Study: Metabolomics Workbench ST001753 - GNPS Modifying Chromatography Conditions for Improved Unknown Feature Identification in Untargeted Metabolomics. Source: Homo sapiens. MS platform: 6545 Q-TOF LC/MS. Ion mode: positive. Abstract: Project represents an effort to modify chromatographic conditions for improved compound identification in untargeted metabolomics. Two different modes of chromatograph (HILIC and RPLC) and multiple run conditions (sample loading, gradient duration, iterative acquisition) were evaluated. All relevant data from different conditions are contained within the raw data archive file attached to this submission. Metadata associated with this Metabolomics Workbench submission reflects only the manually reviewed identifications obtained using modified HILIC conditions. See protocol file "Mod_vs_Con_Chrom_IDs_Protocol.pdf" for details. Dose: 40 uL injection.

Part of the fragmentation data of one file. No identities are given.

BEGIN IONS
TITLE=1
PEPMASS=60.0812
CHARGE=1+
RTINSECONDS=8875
43.019 19
44.050 999
45.058 398
60.081 171
END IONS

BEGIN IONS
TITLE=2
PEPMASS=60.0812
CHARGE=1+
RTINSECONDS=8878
43.018 42
43.055 28
44.050 999
45.057 222
60.081 165
END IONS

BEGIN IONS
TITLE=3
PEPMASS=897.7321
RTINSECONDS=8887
231.196 6
280.740 9
602.513 8
897.730 999
END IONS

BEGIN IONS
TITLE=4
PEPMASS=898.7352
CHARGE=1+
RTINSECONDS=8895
316.918 5
577.513 12
578.523 11
599.498 24
794.504 9
830.459 7
834.970 7
870.920 5
881.690 7
881.731 5
898.735 999
END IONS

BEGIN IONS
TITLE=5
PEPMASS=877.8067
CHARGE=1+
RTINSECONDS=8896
57.070 11
81.070 12
95.085 11
265.252 16
577.518 447
578.523 999
579.525 78
603.534 205
604.538 549
605.540 47
860.776 18
877.803 294
END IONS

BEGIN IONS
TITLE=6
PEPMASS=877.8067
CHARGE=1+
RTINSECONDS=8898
265.252 18
577.519 439
578.523 999
579.525 63
603.534 187
604.538 501
605.540 41
860.776 18
877.804 287
END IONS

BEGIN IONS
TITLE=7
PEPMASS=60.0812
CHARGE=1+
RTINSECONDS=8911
44.050 999
45.058 241
60.081 84
END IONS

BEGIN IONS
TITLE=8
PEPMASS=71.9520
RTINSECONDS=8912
40.008 6
42.035 473
43.054 51
44.050 254
44.986 8
52.541 15
55.933 50
55.956 75
56.049 21
70.063 75
71.952 999
END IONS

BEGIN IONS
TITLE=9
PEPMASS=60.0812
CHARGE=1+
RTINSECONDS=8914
41.038 20
43.017 29
43.030 57
44.050 999
45.058 231
60.081 208
END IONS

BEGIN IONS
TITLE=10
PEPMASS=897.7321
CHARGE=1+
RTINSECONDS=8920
249.284 12
897.731 999
END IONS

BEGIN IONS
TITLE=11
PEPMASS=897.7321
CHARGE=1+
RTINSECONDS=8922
713.372 6
856.990 6
897.730 999
END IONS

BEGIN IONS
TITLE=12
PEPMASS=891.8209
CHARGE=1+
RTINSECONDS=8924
230.240 7
297.271 12
321.270 10
374.935 7
492.202 16
493.366 6
577.516 20
578.522 31
603.526 8
605.744 8
776.330 21
851.931 12
874.745 9
891.818 999
END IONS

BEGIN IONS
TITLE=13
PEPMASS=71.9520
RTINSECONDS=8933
40.204 13
41.039 91
42.034 530
42.064 9
42.650 40
44.050 735
53.940 120
55.054 114
55.461 56
55.937 40
56.049 258
70.064 221
71.952 999
END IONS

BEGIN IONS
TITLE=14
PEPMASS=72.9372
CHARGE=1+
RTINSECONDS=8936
42.034 205
43.018 46
44.050 161
45.034 240
54.947 47
55.055 12
55.935 771
56.150 17
56.324 21
57.055 13
70.063 40
72.937 999
END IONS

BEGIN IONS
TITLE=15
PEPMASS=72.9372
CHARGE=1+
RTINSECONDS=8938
43.017 27
44.998 43
45.033 135
55.934 739
55.965 8
57.053 73
72.937 999
END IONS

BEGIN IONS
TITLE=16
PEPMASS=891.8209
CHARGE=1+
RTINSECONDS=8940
59.059 31
83.085 17
152.069 22
204.033 16
243.077 10
275.236 10
303.340 12
388.725 16
412.145 19
416.768 17
512.385 6
575.507 8
577.514 17
578.518 44
603.535 19
619.530 11
690.738 24
756.125 6
781.569 10
811.415 9
832.581 20
859.784 10
891.815 999
END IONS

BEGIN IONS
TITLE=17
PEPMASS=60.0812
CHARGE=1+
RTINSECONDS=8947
43.018 28
44.021 14
44.050 999
45.058 319
60.081 184
END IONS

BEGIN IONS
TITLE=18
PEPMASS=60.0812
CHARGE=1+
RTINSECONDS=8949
43.018 83
44.015 29
44.050 999
45.057 300
60.081 111
END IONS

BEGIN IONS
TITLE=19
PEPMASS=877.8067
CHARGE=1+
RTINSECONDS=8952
265.253 17
577.519 419
578.523 999
579.524 61
603.534 205
604.538 516
605.541 40
860.774 22
877.803 297
END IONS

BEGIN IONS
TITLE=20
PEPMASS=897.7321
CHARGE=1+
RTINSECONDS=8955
279.074 6
625.777 5
799.537 7
897.729 999
END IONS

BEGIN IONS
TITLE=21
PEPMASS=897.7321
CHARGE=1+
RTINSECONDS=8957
321.246 8
599.498 8
600.508 8
615.740 6
685.827 8
897.730 999
END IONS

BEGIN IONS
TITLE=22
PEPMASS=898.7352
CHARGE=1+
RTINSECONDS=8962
191.181 9
319.196 14
385.010 6
537.781 12
575.499 7
599.500 7
615.491 5
624.590 6
764.873 10
805.611 6
834.581 8
898.734 999
END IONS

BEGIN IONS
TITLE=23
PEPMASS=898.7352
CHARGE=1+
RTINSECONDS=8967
46.067 14
90.976 11
320.223 13
599.498 7
601.511 19
603.547 7
758.210 6
768.577 11
796.619 7
827.976 7
881.620 7
881.742 6
893.339 8
898.734 999
END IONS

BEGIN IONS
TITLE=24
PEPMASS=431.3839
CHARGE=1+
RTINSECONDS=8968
46.065 999
47.069 57
55.055 33
57.069 24
67.054 27
73.027 28
81.071 30
83.085 33
94.076 41
95.084 28
99.986 43
112.969 35
113.058 32
113.974 24
119.086 209
121.051 20
121.098 20
131.084 22
135.078 133
135.111 23
151.071 18
165.091 67
166.093 27
167.070 74
193.160 26
207.102 34
263.108 22
275.068 21
277.817 24
278.813 51
337.182 19
339.840 20
353.163 22
367.796 86
385.344 39
431.380 100
END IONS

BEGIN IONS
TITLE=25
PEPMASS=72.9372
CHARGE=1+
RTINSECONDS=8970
41.040 108
41.053 15
42.034 58
43.017 33
43.038 92
44.997 170
45.034 147
45.595 18
55.935 999
56.058 38
70.064 54
72.937 737
END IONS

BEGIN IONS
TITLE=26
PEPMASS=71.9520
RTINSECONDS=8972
40.017 15
40.323 12
41.473 29
42.034 457
42.060 9
42.066 8
42.102 10
43.054 78
44.050 522
44.149 13
55.054 64
55.934 48
55.957 34
57.057 353
57.086 9
71.952 999
END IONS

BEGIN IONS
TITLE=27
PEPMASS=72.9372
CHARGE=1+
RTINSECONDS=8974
42.032 14
42.999 31
44.013 59
44.050 210
45.033 21
55.935 999
57.058 40
58.052 33
72.936 558
END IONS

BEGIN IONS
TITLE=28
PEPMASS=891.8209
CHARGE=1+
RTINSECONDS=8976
121.094 17
276.130 7
339.289 22
370.329 5
415.352 13
493.392 10
511.003 6
577.514 49
578.523 20
579.532 7
603.520 9
604.536 47
618.509 12
619.541 6
662.808 8
729.713 8
760.768 18
770.596 18
780.792 7
795.634 7
846.586 5
859.580 10
860.781 13
872.880 9
891.818 999
END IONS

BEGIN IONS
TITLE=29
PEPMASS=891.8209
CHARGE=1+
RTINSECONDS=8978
46.066 25
83.084 8
516.875 9
574.451 8
575.500 17
577.519 58
578.526 20
579.520 18
593.508 6
595.792 7
601.509 6
602.523 9
603.684 8
604.537 7
605.532 6
628.393 8
668.546 16
764.390 10
823.596 13
827.672 15
828.318 6
846.334 9
859.986 17
891.816 999
END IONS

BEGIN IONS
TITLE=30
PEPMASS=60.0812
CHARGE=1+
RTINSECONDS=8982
43.018 48
43.028 23
44.050 999
45.057 326
46.054 31
60.081 191
END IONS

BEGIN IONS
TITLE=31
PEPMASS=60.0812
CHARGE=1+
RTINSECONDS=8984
43.018 37
44.050 999
45.058 270
60.081 243
END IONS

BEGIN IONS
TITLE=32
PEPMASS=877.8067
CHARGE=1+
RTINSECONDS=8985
81.070 12
265.252 17
266.255 10
576.504 15
577.519 462
578.522 999
579.524 64
603.534 211
604.538 525
605.541 44
606.551 12
860.776 19
877.803 299
END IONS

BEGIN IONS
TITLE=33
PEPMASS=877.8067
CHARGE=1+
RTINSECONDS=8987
57.070 10
83.085 11
265.252 17
576.503 13
577.518 455
578.522 999
579.524 62
603.533 211
604.538 532
605.541 54
860.776 20
877.803 329
END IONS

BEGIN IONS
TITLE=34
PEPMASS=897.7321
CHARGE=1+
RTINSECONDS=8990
70.066 13
89.095 8
117.089 12
145.047 11
205.909 8
529.821 8
531.061 7
554.765 9
577.513 6
849.085 5
897.732 999
END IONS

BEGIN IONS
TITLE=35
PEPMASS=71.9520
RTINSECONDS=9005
40.700 15
42.034 316
42.242 92
42.394 28
44.050 739
44.075 12
55.934 353
56.118 14
57.059 124
70.064 153
71.952 999
END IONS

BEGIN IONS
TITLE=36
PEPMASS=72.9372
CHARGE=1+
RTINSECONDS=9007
43.019 19
44.012 29
45.034 218
55.053 67
55.934 993
58.066 81
72.937 999
END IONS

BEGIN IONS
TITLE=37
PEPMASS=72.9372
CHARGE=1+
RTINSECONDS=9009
44.012 44
44.050 145
45.015 182
45.034 133
46.066 101
51.339 19
55.055 82
55.208 13
55.934 999
58.042 100
72.937 632
END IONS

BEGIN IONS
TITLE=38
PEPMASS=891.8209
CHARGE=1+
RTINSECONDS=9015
46.065 51
149.094 67
166.094 21
266.066 30
289.927 68
311.108 31
313.273 52
378.885 10
384.836 10
515.840 20
556.988 8
563.102 9
576.514 32
577.511 7
577.927 29
578.520 58
591.517 6
603.529 42
604.520 18
605.271 5
613.531 28
741.774 7
770.315 26
780.558 13
784.305 7
827.137 28
832.701 25
874.765 16
875.078 8
891.819 999
END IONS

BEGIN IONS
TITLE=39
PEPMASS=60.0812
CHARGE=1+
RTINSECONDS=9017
43.018 47
43.028 26
44.050 999
45.058 233
60.081 149
END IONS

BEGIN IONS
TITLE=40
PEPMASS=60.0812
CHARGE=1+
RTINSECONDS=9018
43.018 74
44.050 999
45.058 283
60.081 238
END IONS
